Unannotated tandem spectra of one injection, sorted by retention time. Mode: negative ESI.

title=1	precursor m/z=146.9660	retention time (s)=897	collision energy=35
           m/z    INTENSITY %
=============================
        61.988            100
        76.970              3

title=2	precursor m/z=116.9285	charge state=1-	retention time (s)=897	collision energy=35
           m/z    INTENSITY %
=============================
        99.925            100
       116.928             84
        59.014              5
        73.029              3
        75.008              2

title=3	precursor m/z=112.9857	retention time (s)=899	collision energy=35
           m/z    INTENSITY %
=============================
        68.995            100
       112.985              3

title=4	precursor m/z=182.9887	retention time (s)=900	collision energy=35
           m/z    INTENSITY %
=============================
       178.292            100
       107.809             70
        50.714             64
       153.464             60
        60.654             58
       153.538             56
        83.203             52
        85.269             51
       112.220             50
       127.559             50
       118.355             50
        58.485             49
        88.276             49
        82.835             47

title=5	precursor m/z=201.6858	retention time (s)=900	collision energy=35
           m/z    INTENSITY %
=============================
       107.096            100
        97.911             94
       184.211             86
       156.899             85
       176.788             85
       174.959             85
        89.126             81

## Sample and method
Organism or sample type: Homo sapiens
Mass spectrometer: Thermo Orbitrap Fusion Lumos Tribrid
Preparation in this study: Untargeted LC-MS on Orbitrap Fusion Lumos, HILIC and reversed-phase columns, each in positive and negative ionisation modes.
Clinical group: leukemia
Material: pre-infusion CD19 CAR-T cells
Method: HILIC negative mode
Run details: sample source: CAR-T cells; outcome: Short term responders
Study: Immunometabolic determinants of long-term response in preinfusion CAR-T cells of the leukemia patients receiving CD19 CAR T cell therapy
